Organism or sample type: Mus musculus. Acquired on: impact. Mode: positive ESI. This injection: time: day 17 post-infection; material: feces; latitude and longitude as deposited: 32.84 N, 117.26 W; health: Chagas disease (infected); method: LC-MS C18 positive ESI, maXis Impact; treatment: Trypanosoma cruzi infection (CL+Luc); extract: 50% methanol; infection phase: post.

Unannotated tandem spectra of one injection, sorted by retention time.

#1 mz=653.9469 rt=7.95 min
#m/z, intensity
103.044, 65
117.095, 93
131.076, 34
157.106, 28
157.127, 33
175.138, 75
186.128, 30
233.178, 40
291.218, 25
361.183, 47
389.250, 34
419.224, 36
447.301, 27
477.269, 36
535.315, 37
593.352, 30
627.420, 45
627.920, 37
650.433, 100
650.934, 25
651.394, 45
652.392, 43

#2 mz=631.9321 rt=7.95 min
#m/z, intensity
99.085, 43
103.042, 55
117.095, 93
133.089, 30
157.127, 26
175.135, 100
179.101, 29
186.129, 38
233.176, 46
375.201, 54
389.256, 37
433.243, 67
447.294, 38
491.288, 29
549.325, 48
598.403, 29
605.406, 59
605.909, 35
607.368, 48
628.421, 67
628.919, 40
629.399, 29

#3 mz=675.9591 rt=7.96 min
#m/z, intensity
103.045, 19
117.094, 35
131.075, 13
175.138, 40
186.127, 14
233.176, 15
347.178, 12
371.238, 12
389.257, 19
463.251, 20
521.293, 14
579.335, 24
637.375, 18
649.429, 18
649.937, 17
671.942, 16
672.450, 100
672.952, 42
673.450, 22

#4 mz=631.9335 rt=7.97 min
#m/z, intensity
87.050, 27
99.084, 39
103.043, 36
115.079, 31
117.095, 100
157.106, 49
175.136, 82
313.200, 33
317.161, 28
371.245, 40
375.206, 58
389.251, 32
433.248, 63
434.247, 28
447.296, 35
491.278, 57
549.337, 28
605.413, 45
605.909, 45
607.366, 43
628.423, 85
630.378, 25

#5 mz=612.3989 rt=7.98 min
#m/z, intensity
87.048, 3
108.091, 2
109.105, 2
117.096, 6
175.137, 2
505.326, 2
552.024, 3
552.370, 5
576.391, 5
576.884, 2
583.354, 2
583.393, 3
583.902, 4
612.398, 100

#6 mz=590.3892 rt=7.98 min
#m/z, intensity
103.079, 4
108.091, 4
117.098, 6
131.074, 12
175.141, 5
389.260, 6
447.299, 4
528.696, 4
533.345, 4
554.313, 6
554.371, 30
554.872, 16
555.379, 10
555.871, 4
587.399, 4
587.548, 7
588.557, 7
590.385, 100

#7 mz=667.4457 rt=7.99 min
#m/z, intensity
103.041, 16
131.074, 100
175.138, 46
606.727, 17
628.409, 19
634.411, 44
634.914, 37
635.409, 33
637.374, 18
663.918, 53
664.435, 56
664.916, 39
665.395, 29
665.456, 20
665.500, 19

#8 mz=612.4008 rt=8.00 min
#m/z, intensity
103.080, 1
117.094, 3
131.074, 1
157.126, 2
175.137, 3
233.179, 1
279.233, 1
313.198, 1
331.180, 1
371.201, 1
371.242, 1
389.221, 1
389.253, 2
447.259, 2
583.394, 3
583.900, 3
584.393, 1
612.398, 100

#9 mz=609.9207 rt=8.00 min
#m/z, intensity
117.060, 33
117.094, 47
157.123, 23
175.136, 99
233.178, 58
291.219, 27
313.202, 26
389.220, 50
389.250, 47
447.260, 58
447.298, 30
487.322, 28
563.346, 27
576.388, 36
583.396, 100
583.902, 51
584.398, 29
606.715, 57
607.066, 38
607.380, 36

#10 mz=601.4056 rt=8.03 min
#m/z, intensity
117.056, 6
117.093, 11
133.087, 6
175.137, 7
177.113, 5
319.196, 15
325.215, 22
337.207, 100
338.211, 16
355.216, 10
371.236, 4
389.217, 12
390.226, 5
447.256, 12
505.297, 14
525.853, 4
562.372, 6
563.347, 9
597.879, 5
598.375, 9
599.361, 5
599.430, 11

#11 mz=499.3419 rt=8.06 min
#m/z, intensity
177.092, 4
481.323, 4
496.308, 5
497.320, 18
497.362, 36
499.342, 100

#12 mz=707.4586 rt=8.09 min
#m/z, intensity
103.043, 1
115.080, 1
117.096, 5
131.076, 1
157.108, 2
175.136, 4
184.077, 2
233.178, 2
313.204, 1
331.211, 1
347.173, 2
371.242, 1
389.260, 1
447.292, 2
463.250, 2
521.302, 1
637.377, 1
678.448, 1
679.461, 2
695.415, 2
696.424, 1
707.458, 100

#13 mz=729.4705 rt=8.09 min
#m/z, intensity
99.083, 2
103.042, 1
108.090, 2
115.079, 1
117.095, 5
157.111, 3
175.137, 5
186.128, 3
233.177, 2
255.158, 2
333.156, 2
371.246, 1
389.251, 2
447.295, 2
449.242, 2
450.237, 1
505.339, 2
507.281, 3
565.321, 2
623.368, 2
700.474, 3
729.472, 100

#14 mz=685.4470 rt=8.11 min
#m/z, intensity
81.036, 1
103.044, 2
117.094, 5
157.111, 1
157.125, 2
175.136, 3
186.129, 2
205.109, 1
233.176, 2
255.160, 1
331.213, 1
361.187, 1
371.243, 1
389.255, 2
419.223, 1
477.262, 1
535.316, 2
593.356, 2
651.395, 1
656.446, 2
656.945, 2
685.446, 100

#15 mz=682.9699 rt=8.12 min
#m/z, intensity
87.049, 27
103.044, 40
108.089, 25
115.079, 36
117.094, 100
157.108, 48
157.126, 44
175.136, 79
186.130, 28
205.109, 35
233.177, 55
313.207, 27
361.189, 40
371.240, 26
389.253, 67
419.228, 39
477.272, 25
535.309, 34
593.357, 29
651.392, 47
656.450, 27
679.459, 46

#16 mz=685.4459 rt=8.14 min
#m/z, intensity
103.043, 2
115.079, 1
117.095, 5
157.126, 1
172.093, 1
175.137, 3
186.129, 1
205.109, 1
233.179, 2
331.215, 1
361.186, 2
389.253, 2
419.228, 3
447.297, 2
477.268, 2
535.309, 2
593.349, 1
651.395, 2
656.440, 1
656.939, 1
682.402, 1
685.445, 100

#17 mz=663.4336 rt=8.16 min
#m/z, intensity
103.042, 2
117.095, 3
157.127, 2
161.086, 2
175.136, 4
186.129, 2
215.149, 1
233.179, 2
313.204, 1
331.209, 1
375.205, 2
389.253, 1
433.244, 2
447.301, 1
491.289, 2
549.322, 1
607.366, 3
608.375, 1
634.433, 2
634.936, 1
661.447, 2
663.432, 100

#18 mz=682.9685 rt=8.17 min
#m/z, intensity
99.085, 18
103.044, 22
115.080, 14
117.096, 23
131.075, 14
157.123, 12
175.136, 33
233.179, 28
313.199, 12
361.181, 15
389.257, 17
419.230, 25
477.263, 17
535.311, 19
593.346, 14
625.742, 13
651.383, 13
679.457, 100
679.957, 53
680.456, 13
680.963, 13
681.429, 13

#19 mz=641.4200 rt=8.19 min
#m/z, intensity
87.049, 2
89.066, 1
115.081, 2
117.096, 5
157.125, 2
175.136, 5
233.176, 2
332.096, 1
371.246, 1
389.218, 1
389.261, 1
447.258, 2
447.291, 2
563.351, 1
581.380, 3
581.725, 2
582.050, 1
612.419, 4
612.924, 2
613.419, 1
621.387, 3
641.420, 100

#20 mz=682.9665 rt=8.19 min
#m/z, intensity
87.050, 19
89.064, 14
103.043, 30
115.079, 14
117.094, 37
157.126, 25
175.135, 34
186.128, 21
233.178, 13
361.182, 24
389.248, 22
419.227, 26
477.272, 23
535.306, 14
593.356, 20
651.396, 20
679.459, 100
679.954, 43
680.088, 19
680.418, 15
680.466, 28
681.421, 14

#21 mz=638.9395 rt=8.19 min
#m/z, intensity
117.057, 31
117.095, 100
157.123, 29
159.141, 26
175.135, 100
233.176, 57
389.213, 31
389.255, 48
447.259, 34
487.317, 25
505.291, 41
563.356, 43
581.384, 55
581.719, 29
612.422, 70
612.919, 64
621.382, 43
635.415, 73
635.740, 32
635.927, 38
636.045, 27
636.410, 25

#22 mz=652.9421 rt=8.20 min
#m/z, intensity
103.043, 51
108.089, 29
115.080, 33
117.094, 77
131.068, 45
137.064, 30
157.125, 46
161.087, 35
175.133, 34
433.247, 52
491.285, 45
535.352, 33
549.317, 34
596.060, 96
596.401, 34
607.360, 54
649.411, 53
649.912, 39
650.075, 39
650.416, 100
650.745, 42
651.393, 34

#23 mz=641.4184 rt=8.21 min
#m/z, intensity
99.084, 1
115.078, 1
117.058, 2
117.095, 5
157.108, 2
175.137, 2
233.177, 2
313.200, 2
331.174, 1
331.211, 1
389.213, 1
389.255, 2
447.259, 3
505.299, 3
563.342, 3
581.381, 1
582.047, 1
612.418, 5
612.921, 3
613.422, 2
621.384, 1
641.419, 100

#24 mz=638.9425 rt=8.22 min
#m/z, intensity
117.094, 100
157.107, 33
157.125, 41
175.136, 56
186.131, 22
233.176, 30
313.205, 22
371.243, 30
389.216, 33
389.251, 36
447.254, 28
447.291, 49
505.301, 32
563.341, 42
581.377, 32
603.415, 30
612.415, 69
612.924, 48
621.384, 42
622.389, 22
635.408, 38
635.725, 23

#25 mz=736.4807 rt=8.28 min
#m/z, intensity
99.083, 1
103.043, 3
117.095, 5
157.108, 2
163.100, 1
175.137, 4
186.129, 2
233.179, 3
313.200, 1
347.172, 1
389.255, 2
429.286, 1
447.292, 2
463.247, 1
505.339, 1
521.295, 1
579.332, 2
637.376, 2
695.420, 3
696.419, 1
707.468, 1
736.480, 100

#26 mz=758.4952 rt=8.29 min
#m/z, intensity
87.047, 2
99.085, 2
115.081, 1
117.094, 8
157.107, 3
157.125, 3
175.137, 7
186.128, 3
215.148, 3
233.177, 4
313.200, 2
333.153, 2
389.252, 3
447.293, 3
449.235, 2
507.274, 2
565.319, 2
623.361, 2
681.402, 2
739.455, 2
740.460, 1
758.493, 100

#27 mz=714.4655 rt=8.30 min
#m/z, intensity
87.049, 2
99.085, 1
103.043, 2
115.078, 1
117.094, 4
157.107, 2
175.136, 3
186.127, 2
233.178, 2
313.199, 2
331.212, 1
361.185, 2
389.259, 2
419.229, 2
447.295, 2
477.268, 2
535.309, 2
593.353, 2
651.398, 2
685.466, 2
709.437, 3
714.466, 100

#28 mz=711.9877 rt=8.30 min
#m/z, intensity
87.048, 35
99.083, 27
103.043, 42
108.089, 22
117.095, 100
157.105, 32
157.126, 25
175.135, 78
186.129, 36
233.177, 70
361.182, 22
389.255, 41
419.230, 23
447.296, 30
477.266, 29
505.329, 30
535.313, 51
593.354, 37
651.394, 53
708.472, 24
709.446, 32
710.444, 26

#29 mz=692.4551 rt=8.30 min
#m/z, intensity
87.048, 2
103.043, 1
117.094, 4
157.108, 3
157.129, 1
161.084, 1
175.138, 5
186.130, 1
233.178, 2
313.207, 2
317.162, 2
371.243, 2
375.201, 3
389.254, 3
433.239, 2
447.295, 1
491.282, 2
505.334, 2
549.329, 2
607.367, 2
689.444, 3
692.452, 100

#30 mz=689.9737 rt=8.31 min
#m/z, intensity
103.044, 41
108.090, 38
115.079, 29
117.095, 100
157.107, 26
161.084, 23
175.136, 96
186.127, 43
215.147, 28
233.179, 46
313.202, 27
331.210, 34
375.198, 46
389.253, 47
433.242, 29
447.298, 33
491.284, 47
492.280, 28
549.316, 33
607.372, 38
663.950, 27
665.399, 26

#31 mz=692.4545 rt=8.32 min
#m/z, intensity
87.050, 2
99.085, 2
103.043, 1
117.095, 5
157.107, 2
175.136, 3
186.126, 1
233.176, 2
313.201, 2
331.210, 1
375.197, 3
389.252, 2
433.244, 2
447.293, 2
491.283, 3
505.333, 1
549.328, 2
607.362, 1
663.453, 1
663.949, 1
665.413, 2
692.452, 100

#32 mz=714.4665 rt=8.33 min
#m/z, intensity
99.084, 1
103.043, 2
117.095, 6
157.110, 1
175.137, 4
186.130, 1
205.112, 2
233.180, 2
255.157, 1
361.185, 2
389.257, 3
419.224, 2
447.294, 2
477.268, 2
535.305, 2
593.355, 3
651.393, 2
685.461, 3
685.972, 1
709.433, 3
710.433, 1
714.467, 100

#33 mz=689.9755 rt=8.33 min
#m/z, intensity
103.044, 42
115.079, 36
117.094, 100
157.107, 26
157.126, 38
175.137, 83
179.104, 24
186.128, 21
233.178, 73
375.200, 28
389.255, 57
433.244, 31
447.296, 60
491.286, 47
505.337, 31
549.323, 33
607.363, 51
630.415, 32
663.453, 26
665.405, 38
686.431, 26
686.468, 20

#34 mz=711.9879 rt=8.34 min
#m/z, intensity
87.049, 37
99.085, 34
103.042, 31
115.080, 54
117.095, 100
157.108, 45
157.127, 57
175.138, 42
186.129, 35
233.174, 44
389.258, 35
419.229, 61
447.297, 38
477.273, 31
535.314, 34
593.359, 51
651.386, 48
685.462, 31
708.478, 61
708.784, 55
708.979, 50
709.443, 63

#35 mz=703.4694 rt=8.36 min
#m/z, intensity
87.047, 26
99.084, 31
103.044, 18
115.079, 17
117.095, 53
133.089, 28
157.125, 21
175.138, 42
184.076, 26
233.178, 49
389.256, 20
419.223, 28
579.374, 18
593.359, 18
637.406, 20
644.757, 21
649.430, 19
651.408, 26
699.949, 48
700.440, 100
700.955, 55
701.436, 32

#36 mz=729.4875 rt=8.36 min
#m/z, intensity
99.083, 3
115.082, 4
117.095, 12
157.128, 5
175.137, 6
186.127, 5
233.178, 7
291.216, 3
313.204, 3
389.253, 5
447.293, 6
505.294, 2
621.430, 3
623.393, 4
668.772, 3
681.439, 4
692.455, 4
695.424, 3
725.958, 11
726.458, 4
727.445, 3
729.490, 100

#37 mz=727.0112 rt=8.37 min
#m/z, intensity
99.086, 43
108.091, 22
115.084, 19
117.094, 100
131.075, 32
133.091, 21
157.109, 27
175.134, 78
233.178, 37
255.164, 21
389.256, 27
449.277, 22
623.395, 29
637.376, 19
692.459, 37
723.471, 59
723.804, 47
724.128, 29
724.469, 29
725.462, 94

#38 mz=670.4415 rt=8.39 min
#m/z, intensity
87.050, 2
117.059, 3
117.095, 5
133.088, 1
157.110, 1
175.138, 3
186.128, 1
233.177, 2
313.167, 1
313.200, 1
331.172, 2
331.212, 2
389.217, 3
389.257, 2
447.262, 3
505.301, 2
563.351, 2
621.381, 2
641.436, 3
641.941, 2
642.441, 1
670.440, 100

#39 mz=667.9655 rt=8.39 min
#m/z, intensity
87.048, 25
117.059, 25
117.096, 100
175.136, 63
186.130, 33
233.176, 21
371.247, 21
389.215, 31
389.251, 51
447.259, 23
447.292, 30
503.322, 22
505.300, 28
563.353, 38
621.391, 43
641.434, 48
641.945, 36
664.426, 22
664.768, 35
665.099, 67
665.430, 36
665.761, 29

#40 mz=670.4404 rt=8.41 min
#m/z, intensity
81.036, 1
117.058, 2
117.096, 4
157.109, 2
175.135, 2
186.123, 1
233.176, 2
313.201, 2
331.214, 2
389.217, 3
389.253, 2
447.257, 3
447.302, 2
505.298, 4
563.344, 2
564.342, 1
610.070, 1
621.384, 2
641.436, 3
641.942, 2
642.446, 1
670.441, 100

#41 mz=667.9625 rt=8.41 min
#m/z, intensity
87.048, 18
115.078, 37
117.060, 23
117.095, 32
157.106, 21
157.126, 32
175.137, 53
233.136, 16
233.181, 31
389.217, 26
447.259, 43
505.293, 35
505.332, 30
563.341, 36
564.340, 17
621.388, 24
641.435, 48
641.943, 23
664.448, 28
664.774, 61
665.099, 100
665.435, 36

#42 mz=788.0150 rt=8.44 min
#m/z, intensity
115.080, 3
117.095, 10
157.107, 4
158.077, 2
175.137, 6
176.139, 2
186.127, 4
215.147, 2
233.176, 3
235.119, 2
313.200, 2
333.151, 2
371.245, 2
389.252, 3
391.194, 2
447.293, 4
505.347, 3
507.274, 3
623.363, 3
681.402, 3
739.452, 2
788.014, 100

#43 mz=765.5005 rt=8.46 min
#m/z, intensity
99.084, 3
103.043, 3
117.094, 5
157.108, 2
157.124, 2
175.135, 5
186.126, 3
233.177, 3
291.225, 1
331.211, 2
371.246, 1
389.251, 3
405.213, 2
447.296, 3
463.253, 2
505.338, 2
521.299, 3
579.332, 2
637.375, 3
695.417, 3
753.463, 3
765.499, 100

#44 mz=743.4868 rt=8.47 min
#m/z, intensity
99.085, 2
103.043, 2
117.095, 4
147.069, 1
157.106, 2
157.123, 2
175.138, 4
186.129, 2
215.148, 2
233.178, 1
313.198, 2
361.182, 1
389.254, 3
419.228, 1
447.300, 3
477.266, 2
505.336, 2
535.307, 1
593.352, 2
651.395, 2
709.421, 2
743.485, 100

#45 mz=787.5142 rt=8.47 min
#m/z, intensity
87.049, 3
99.083, 3
103.043, 3
117.095, 6
157.108, 2
157.127, 4
175.136, 6
186.129, 2
233.177, 3
313.203, 2
333.155, 3
389.251, 4
391.195, 4
447.293, 4
449.233, 3
507.279, 2
563.373, 2
565.320, 4
623.360, 3
681.410, 2
739.444, 4
787.513, 100

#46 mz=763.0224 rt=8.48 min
#m/z, intensity
99.084, 25
103.043, 32
108.090, 16
117.096, 100
157.107, 17
157.126, 25
175.137, 54
186.127, 21
233.178, 26
313.199, 15
347.167, 15
389.249, 25
447.296, 21
463.251, 21
464.251, 15
521.296, 18
579.342, 33
637.372, 30
695.425, 30
753.469, 18
759.518, 38
760.017, 18

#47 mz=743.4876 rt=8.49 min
#m/z, intensity
99.085, 3
103.044, 3
117.095, 5
157.108, 2
157.127, 3
175.135, 5
186.128, 3
215.149, 2
233.179, 3
313.203, 2
331.211, 2
361.188, 2
389.252, 3
419.229, 2
447.296, 2
477.271, 2
505.335, 2
535.309, 2
593.350, 2
651.403, 2
709.436, 3
743.488, 100

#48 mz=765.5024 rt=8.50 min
#m/z, intensity
99.084, 4
103.043, 3
115.079, 2
117.096, 4
133.094, 2
157.110, 2
175.136, 4
186.127, 2
215.150, 2
233.178, 3
313.201, 3
331.215, 2
347.172, 2
389.255, 3
447.295, 3
505.336, 2
521.296, 2
579.329, 2
637.377, 3
695.416, 3
753.465, 3
765.501, 100

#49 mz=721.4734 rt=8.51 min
#m/z, intensity
99.084, 2
103.043, 2
115.080, 1
117.095, 6
157.108, 2
157.126, 2
161.082, 2
175.136, 4
186.128, 2
313.199, 2
331.212, 2
371.246, 1
375.204, 2
389.255, 3
433.245, 3
447.296, 2
491.282, 2
505.336, 1
549.327, 2
607.365, 3
665.403, 3
721.474, 100

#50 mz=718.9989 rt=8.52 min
#m/z, intensity
103.045, 66
108.090, 26
115.079, 33
117.095, 100
157.111, 42
157.124, 60
175.138, 72
186.127, 41
215.148, 47
233.179, 74
291.223, 29
313.205, 32
375.200, 30
389.254, 45
433.248, 68
447.293, 58
491.283, 49
505.335, 37
549.326, 44
607.365, 36
665.410, 52
692.463, 35

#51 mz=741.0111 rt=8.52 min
#m/z, intensity
99.085, 27
103.044, 35
115.079, 25
117.095, 100
157.107, 38
175.137, 68
186.129, 34
205.111, 20
233.181, 46
331.212, 26
361.185, 22
389.256, 29
419.230, 27
447.297, 44
477.268, 42
505.342, 25
535.313, 47
593.346, 33
651.394, 45
709.436, 31
737.495, 56
737.996, 29

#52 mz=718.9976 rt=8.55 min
#m/z, intensity
99.085, 28
103.044, 31
108.088, 31
117.094, 100
157.109, 38
175.136, 78
179.103, 22
186.128, 38
233.176, 41
291.220, 23
313.201, 25
371.242, 28
375.200, 37
389.252, 46
433.244, 42
447.299, 26
549.327, 32
563.375, 21
607.372, 39
665.405, 39
666.413, 23
715.488, 31

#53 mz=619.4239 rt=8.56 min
#m/z, intensity
99.086, 39
115.079, 29
117.094, 99
133.092, 29
157.128, 30
175.137, 67
313.207, 36
331.206, 27
371.243, 42
389.252, 100
404.232, 32
447.293, 60
491.304, 26
505.340, 52
561.377, 45
563.379, 35
597.353, 43
616.387, 67
617.354, 34

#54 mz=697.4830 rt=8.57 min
#m/z, intensity
99.084, 32
115.079, 27
117.058, 28
117.094, 100
157.126, 37
175.097, 33
175.137, 50
186.126, 27
233.178, 53
313.204, 33
389.214, 35
389.252, 56
447.260, 31
447.285, 37
505.326, 39
563.348, 25
621.386, 39
639.416, 33
639.759, 23
670.459, 43
670.959, 27
679.428, 33

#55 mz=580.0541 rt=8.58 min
#m/z, intensity
87.050, 15
103.041, 33
117.095, 15
133.089, 13
175.136, 33
313.200, 32
363.173, 18
389.257, 29
447.301, 29
483.277, 18
505.337, 25
506.334, 14
541.341, 16
563.386, 19
576.706, 57
577.046, 100
577.381, 49
577.714, 27

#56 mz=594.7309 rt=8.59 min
#m/z, intensity
87.047, 8
115.079, 11
117.093, 14
133.090, 11
157.124, 7
175.134, 12
233.181, 13
313.201, 14
331.212, 13
371.248, 12
389.250, 24
407.192, 14
447.298, 14
503.321, 8
505.335, 21
563.377, 16
576.696, 8
591.384, 100
591.722, 95
592.054, 81
592.378, 22
592.731, 9

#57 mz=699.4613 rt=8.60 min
#m/z, intensity
117.059, 3
117.095, 4
157.107, 2
157.127, 2
175.099, 2
175.136, 4
186.127, 2
233.176, 3
313.201, 2
331.209, 2
389.218, 3
389.250, 4
447.259, 3
447.293, 3
505.301, 4
563.353, 3
621.391, 2
670.457, 3
670.960, 2
679.424, 2
697.427, 2
699.461, 100

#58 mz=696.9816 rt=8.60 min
#m/z, intensity
117.058, 39
117.094, 91
133.091, 37
157.106, 27
175.100, 27
175.137, 100
186.127, 58
215.148, 27
233.176, 51
255.157, 30
313.200, 29
389.217, 32
389.255, 40
447.258, 54
447.293, 63
505.297, 58
563.343, 38
621.386, 39
639.427, 31
670.461, 45
679.429, 35
693.476, 27

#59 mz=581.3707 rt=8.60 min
#m/z, intensity
103.044, 5
117.095, 11
133.089, 4
175.134, 8
313.199, 6
314.206, 4
331.212, 5
363.166, 7
389.249, 9
447.294, 10
479.252, 5
487.324, 4
505.335, 8
537.287, 7
541.328, 4
545.369, 4
563.378, 5
581.370, 100

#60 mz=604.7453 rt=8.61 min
#m/z, intensity
87.049, 51
89.065, 35
115.078, 26
117.095, 100
118.098, 22
133.089, 31
157.123, 31
175.136, 31
177.116, 25
233.181, 25
313.199, 36
331.214, 36
389.255, 95
404.244, 27
437.233, 35
447.292, 67
451.220, 29
505.335, 44
549.349, 24
553.315, 29
563.376, 61
601.386, 27
